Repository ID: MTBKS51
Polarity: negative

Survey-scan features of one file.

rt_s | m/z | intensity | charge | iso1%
77 | 778.954 | 8.1e0 | - | -
78 | 759.005 | 4.6e1 | - | -
78 | 458.973 | 2.9e1 | - | -
78 | 602.968 | 2.0e1 | - | -
78 | 425.875 | 8.1e0 | - | -
79 | 905.867 | 1.7e1 | - | -
79 | 288.059 | 1.5e1 | - | -
79 | 426.014 | 1.4e1 | - | -
80 | 705.064 | 3.1e1 | - | -
80 | 410.935 | 1.8e1 | - | -
80 | 763.111 | 1.4e1 | - | -
80 | 101.021 | 1.1e1 | - | -
80 | 357.299 | 1.9e1 | - | -
80 | 390.024 | 1.6e1 | - | -
80 | 143.044 | 1.5e1 | - | -
80 | 1161.112 | 1.4e1 | - | -
80 | 145.052 | 1.1e1 | - | -
80 | 308.063 | 9.1e0 | - | -
81 | 510.905 | 1.1e1 | - | -
81 | 1100.044 | 4.5e1 | - | -
81 | 345.910 | 3.7e1 | - | -
81 | 834.965 | 3.2e1 | - | -
81 | 774.970 | 2.8e1 | - | -
81 | 226.873 | 1.9e1 | - | -
81 | 850.911 | 1.7e1 | - | -
81 | 1227.961 | 1.5e1 | - | -
81 | 183.011 | 1.4e1 | - | -
81 | 116.925 | 1.2e1 | - | -
81 | 1127.022 | 1.1e1 | - | -
81 | 164.971 | 1.1e1 | - | -
81 | 1265.908 | 6.1e0 | - | -
82 | 428.947 | 4.3e1 | - | -
82 | 867.927 | 3.9e1 | - | -
82 | 241.004 | 3.8e1 | - | -
82 | 692.014 | 3.2e1 | - | -
82 | 346.819 | 2.8e1 | - | -
82 | 807.921 | 2.4e1 | - | -
82 | 276.987 | 1.6e1 | - | -
82 | 1250.192 | 1.6e1 | - | -
82 | 359.621 | 1.4e1 | - | -
82 | 250.843 | 1.2e1 | - | -
82 | 891.162 | 4.6e1 | - | -
82 | 743.006 | 4.4e1 | - | -
82 | 195.973 | 4.2e1 | - | -
82 | 438.988 | 4.2e1 | - | -
82 | 870.939 | 3.6e1 | - | -
82 | 227.021 | 3.5e1 | - | -
82 | 1154.987 | 2.3e1 | - | -
82 | 797.011 | 2.1e1 | - | -
82 | 1155.976 | 1.9e1 | - | -
82 | 145.048 | 1.7e1 | - | -
82 | 852.956 | 1.4e1 | - | -
82 | 360.158 | 1.4e1 | - | -
82 | 163.059 | 1.1e1 | - | -
82 | 688.030 | 1.1e1 | - | -
83 | 520.074 | 2.5e1 | - | -
83 | 1527.981 | 1.5e1 | - | -
83 | 483.893 | 8.1e0 | - | -
83 | 179.996 | 2.6e1 | - | -
84 | 1175.018 | 1.8e1 | - | -
84 | 1797.089 | 9.1e0 | - | -
84 | 640.100 | 7.1e0 | - | -
84 | 446.921 | 8.7e0 | - | -
85 | 762.109 | 2.6e1 | - | -
85 | 275.991 | 1.3e1 | - | -
85 | 1102.048 | 2.2e1 | - | -
85 | 1426.134 | 1.2e1 | - | -
86 | 763.062 | 2.2e1 | - | -
86 | 697.088 | 2.0e1 | - | -
86 | 1101.063 | 1.7e1 | - | -
86 | 359.766 | 1.7e1 | - | -
86 | 1078.034 | 3.3e1 | - | -
86 | 1198.110 | 2.9e1 | - | -
86 | 260.013 | 1.6e1 | - | -
86 | 651.105 | 1.3e1 | - | -
86 | 134.974 | 1.1e1 | - | -
86 | 345.020 | 9.1e0 | - | -
86 | 360.528 | 7.1e0 | - | -
87 | 607.893 | 2.4e1 | - | -
87 | 452.951 | 2.1e1 | - | -
87 | 116.927 | 1.2e1 | - | -
87 | 801.993 | 1.0e1 | - | -
87 | 179.044 | 3.8e1 | - | -
87 | 290.985 | 3.3e1 | - | -
87 | 1080.047 | 3.1e1 | - | -
87 | 745.047 | 2.8e1 | - | -
87 | 1057.124 | 2.2e1 | 1 | 82
87 | 760.004 | 2.1e1 | - | -
87 | 320.943 | 6.1e0 | - | -
88 | 638.095 | 3.4e1 | - | -
88 | 1424.138 | 3.3e1 | - | -
88 | 1693.247 | 3.2e1 | - | -
88 | 495.923 | 2.9e1 | - | -
88 | 1437.082 | 2.3e1 | - | -
88 | 969.108 | 1.1e1 | - | -
88 | 288.062 | 4.6e1 | - | -
88 | 554.919 | 3.7e1 | - | -
88 | 1029.122 | 3.6e1 | - | -
88 | 160.006 | 2.5e1 | - | -
88 | 494.947 | 1.6e1 | - | -
88 | 177.027 | 1.3e1 | - | -
88 | 197.053 | 1.1e1 | - | -
89 | 128.032 | 4.3e1 | - | -
89 | 458.959 | 3.0e1 | - | -
89 | 967.104 | 2.3e1 | - | -
89 | 404.046 | 2.1e1 | - | -
89 | 1429.202 | 2.0e1 | - | -
89 | 745.058 | 2.0e1 | - | -
89 | 996.139 | 1.7e1 | - | -
89 | 853.936 | 1.7e1 | - | -
89 | 359.797 | 1.6e1 | - | -
89 | 338.061 | 3.6e1 | - | -
89 | 452.934 | 1.9e1 | - | -
89 | 890.947 | 1.5e1 | - | -
89 | 716.000 | 1.4e1 | - | -
89 | 1161.073 | 1.3e1 | - | -
90 | 689.061 | 4.3e1 | - | -
90 | 816.967 | 4.1e1 | 1 | 68
90 | 1030.096 | 1.6e1 | - | -
90 | 853.917 | 1.0e1 | - | -
90 | 839.113 | 4.7e1 | 1 | 39
90 | 356.994 | 1.6e1 | - | -
90 | 363.011 | 1.3e1 | - | -
90 | 1431.183 | 1.3e1 | - | -
91 | 1079.037 | 2.3e1 | - | -
91 | 186.851 | 6.1e0 | - | -
91 | 970.157 | 2.0e1 | - | -
92 | 565.045 | 4.6e1 | - | -
92 | 413.943 | 1.2e1 | - | -
92 | 163.057 | 9.1e0 | - | -
92 | 152.895 | 2.9e1 | - | -
92 | 546.870 | 1.4e1 | - | -
93 | 899.076 | 3.7e1 | - | -
93 | 1154.007 | 3.6e1 | - | -
93 | 1198.150 | 3.4e1 | - | -
93 | 152.891 | 3.0e1 | - | -
93 | 475.938 | 1.7e1 | - | -
93 | 785.012 | 1.6e1 | - | -
93 | 184.865 | 1.2e1 | - | -
93 | 892.156 | 1.1e1 | - | -
93 | 399.994 | 2.3e1 | - | -
93 | 297.122 | 1.0e1 | - | -
93 | 101.026 | 1.0e1 | - | -
94 | 454.933 | 1.5e1 | - | -
94 | 531.880 | 9.1e0 | - | -
94 | 1382.166 | 2.1e1 | - | -
94 | 807.914 | 1.8e1 | - | -
94 | 210.900 | 1.0e1 | - | -
95 | 209.890 | 1.0e1 | - | -
95 | 1136.012 | 3.8e1 | - | -
95 | 1153.982 | 3.5e1 | - | -
95 | 871.930 | 1.6e1 | - | -
96 | 778.958 | 2.2e1 | - | -
96 | 774.960 | 3.6e1 | - | -
96 | 609.891 | 1.5e1 | - | -
97 | 765.974 | 3.6e1 | - | -
97 | 799.982 | 1.5e1 | - | -
97 | 811.967 | 1.5e1 | - | -
97 | 508.907 | 4.5e1 | - | -
97 | 744.013 | 2.4e1 | - | -
97 | 1161.061 | 1.1e1 | - | -
98 | 428.950 | 4.3e1 | 1 | 25
98 | 720.046 | 3.1e1 | - | -
98 | 1489.048 | 1.7e1 | - | -
98 | 1460.072 | 1.2e1 | - | -
98 | 1095.133 | 1.2e1 | - | -
98 | 1209.985 | 1.1e1 | - | -
98 | 891.172 | 2.9e1 | - | -
98 | 145.047 | 2.7e1 | - | -
98 | 168.888 | 2.6e1 | - | -
98 | 743.995 | 2.2e1 | - | -
98 | 292.986 | 1.2e1 | - | -
99 | 970.177 | 2.3e1 | - | -
99 | 1166.933 | 2.2e1 | - | -
99 | 399.992 | 2.0e1 | - | -
99 | 1525.977 | 1.9e1 | - | -
99 | 1101.049 | 4.4e1 | - | -
99 | 493.939 | 2.3e1 | - | -
99 | 452.953 | 1.6e1 | - | -
100 | 661.053 | 4.3e1 | - | -
100 | 870.932 | 3.7e1 | - | -
100 | 851.936 | 3.1e1 | - | -
100 | 359.766 | 3.1e1 | - | -
100 | 852.938 | 2.8e1 | - | -
100 | 1099.067 | 2.1e1 | - | -
100 | 1491.053 | 1.6e1 | - | -
100 | 101.023 | 1.5e1 | - | -
100 | 1161.061 | 1.1e1 | - | -
100 | 638.103 | 4.3e1 | - | -
100 | 1098.047 | 4.2e1 | - | -
100 | 836.951 | 3.3e1 | - | -
100 | 721.043 | 2.7e1 | - | -
100 | 275.995 | 2.6e1 | - | -
100 | 1528.977 | 2.3e1 | - | -
100 | 1531.009 | 1.5e1 | - | -
100 | 134.974 | 1.5e1 | - | -
100 | 776.972 | 1.2e1 | - | -
101 | 357.468 | 4.7e1 | - | -
101 | 1115.037 | 4.5e1 | - | -
101 | 798.004 | 3.5e1 | - | -
